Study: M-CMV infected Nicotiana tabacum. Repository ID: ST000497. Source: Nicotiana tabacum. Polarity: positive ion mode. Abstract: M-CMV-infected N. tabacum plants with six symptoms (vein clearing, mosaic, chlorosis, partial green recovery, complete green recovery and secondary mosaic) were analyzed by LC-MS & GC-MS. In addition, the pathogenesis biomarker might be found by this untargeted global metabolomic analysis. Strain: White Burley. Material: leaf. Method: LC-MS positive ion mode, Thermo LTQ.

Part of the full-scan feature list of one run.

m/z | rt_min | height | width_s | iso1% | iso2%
915.9 | 4.65 | 1.0e4 | 4 | - | -
697.6 | 4.66 | 2.7e4 | 3 | - | -
256.2 | 4.66 | 2.4e4 | 3 | - | -
194.2 | 4.66 | 1.8e4 | 7 | - | -
220.1 | 4.66 | 1.7e4 | 4 | - | -
261.2 | 4.66 | 1.6e4 | 3 | - | -
399.4 | 4.66 | 1.3e4 | 6 | - | -
257.2 | 4.66 | 1.2e4 | 4 | - | -
337.4 | 4.67 | 5.9e4 | 2 | - | -
316.2 | 4.67 | 5.6e4 | 2 | 24 | -
329.8 | 4.67 | 4.0e4 | 2 | - | -
338.4 | 4.67 | 2.5e4 | 2 | - | -
270.3 | 4.67 | 2.0e4 | 3 | - | -
312.4 | 4.67 | 1.6e4 | 4 | - | -
284.3 | 4.67 | 1.5e4 | 4 | - | -
267.3 | 4.67 | 1.5e4 | 4 | - | -
359.1 | 4.67 | 1.3e4 | 3 | - | -
401.3 | 4.67 | 1.0e4 | 5 | - | -
269.3 | 4.68 | 5.8e4 | 2 | - | -
313.4 | 4.68 | 4.7e4 | 2 | - | -
426.3 | 4.68 | 4.7e4 | 2 | - | -
431.3 | 4.68 | 2.3e4 | 1 | 36 | -
335.4 | 4.68 | 1.8e4 | 3 | - | -
298.3 | 4.68 | 1.2e4 | 4 | - | -
358.3 | 4.68 | 1.2e4 | 3 | - | -
676.9 | 4.68 | 1.1e4 | 3 | - | -
302.3 | 4.68 | 1.5e4 | 8 | - | -
322.3 | 4.68 | 1.3e4 | 4 | - | -
537.4 | 4.68 | 1.1e4 | 4 | - | -
500.5 | 4.68 | 1.0e4 | 2 | - | -
729.6 | 4.69 | 1.1e4 | 3 | 50 | -
510.3 | 4.69 | 1.0e4 | 4 | - | -
466.1 | 4.70 | 5.6e4 | 2 | 34 | 17
471.4 | 4.70 | 4.0e4 | 2 | 37 | 26
523.5 | 4.70 | 3.5e4 | 2 | 34 | -
363.4 | 4.70 | 2.3e4 | 2 | - | -
518.2 | 4.70 | 2.1e4 | 3 | 47 | -
129.1 | 4.70 | 1.8e4 | 41 | - | -
246.2 | 4.70 | 1.0e4 | 8 | - | -
390.5 | 4.70 | 2.1e4 | 3 | - | -
734.2 | 4.70 | 1.9e4 | 3 | - | -
865.1 | 4.70 | 1.3e4 | 4 | - | -
411.4 | 4.70 | 1.2e4 | 3 | - | -
86.4 | 4.71 | 3.3e4 | 6 | - | -
389.4 | 4.71 | 3.1e4 | 2 | - | -
479.4 | 4.71 | 3.0e4 | 2 | 45 | -
235.2 | 4.71 | 2.2e4 | 3 | - | -
236.1 | 4.71 | 1.7e4 | 8 | - | -
474.3 | 4.71 | 1.7e4 | 2 | - | -
174.1 | 4.71 | 1.4e4 | 6 | - | -
233.2 | 4.71 | 1.4e4 | 7 | - | -
189.1 | 4.72 | 1.6e4 | 11 | - | -
92.2 | 4.72 | 1.4e4 | 5 | - | -
155.1 | 4.72 | 1.3e4 | 36 | - | -
925.0 | 4.72 | 1.2e4 | 4 | - | -
669.5 | 4.72 | 1.1e4 | 2 | - | -
223.1 | 4.73 | 3.8e4 | 2 | - | -
436.4 | 4.73 | 1.5e4 | 4 | - | -
177.1 | 4.73 | 1.2e4 | 5 | - | -
339.5 | 4.73 | 4.3e4 | 2 | - | -
338.3 | 4.73 | 2.2e4 | 3 | - | -
904.9 | 4.73 | 1.4e4 | 4 | - | -
179.2 | 4.73 | 1.3e4 | 8 | - | -
117.0 | 4.73 | 1.3e4 | 16 | - | -
365.4 | 4.73 | 1.0e4 | 5 | - | -
840.5 | 4.73 | 1.0e4 | 3 | - | -
258.2 | 4.73 | 1.0e4 | 7 | - | -
107.0 | 4.74 | 1.5e4 | 20 | - | -
287.2 | 4.75 | 4.0e4 | 8 | - | -
501.6 | 4.75 | 3.2e4 | 2 | - | -
124.0 | 4.75 | 2.5e4 | 20 | - | -
687.4 | 4.75 | 1.6e4 | 3 | 68 | -
506.5 | 4.75 | 1.3e4 | 2 | - | -
404.2 | 4.75 | 1.2e4 | 2 | - | -
869.5 | 4.75 | 1.1e4 | 5 | - | -
778.8 | 4.76 | 2.0e4 | 1 | - | -
819.9 | 4.76 | 1.9e4 | 4 | - | -
820.9 | 4.76 | 1.6e4 | 3 | - | -
882.1 | 4.76 | 1.3e4 | 8 | 63 | -
588.3 | 4.76 | 1.2e4 | 3 | - | -
527.5 | 4.76 | 1.0e4 | 8 | - | -
593.7 | 4.76 | 1.0e4 | 6 | - | -
213.2 | 4.76 | 3.2e4 | 2 | - | -
221.2 | 4.76 | 3.1e4 | 2 | - | -
823.0 | 4.76 | 2.6e4 | 3 | - | -
804.4 | 4.76 | 2.4e4 | 4 | - | -
389.3 | 4.76 | 2.0e4 | 2 | - | -
343.3 | 4.76 | 1.3e4 | 5 | - | -
871.0 | 4.76 | 1.2e4 | 2 | - | -
296.4 | 4.77 | 3.6e4 | 2 | - | -
822.3 | 4.77 | 2.4e4 | 6 | - | -
823.3 | 4.77 | 2.2e4 | 4 | - | -
442.2 | 4.77 | 2.1e4 | 2 | - | -
447.4 | 4.77 | 1.5e4 | 2 | - | -
849.4 | 4.77 | 1.5e4 | 2 | - | -
850.5 | 4.77 | 1.4e4 | 3 | - | -
907.6 | 4.77 | 1.2e4 | 2 | - | -
904.2 | 4.77 | 1.1e4 | 5 | - | -
569.0 | 4.77 | 1.1e4 | 3 | - | -
885.5 | 4.77 | 1.0e4 | 3 | - | -
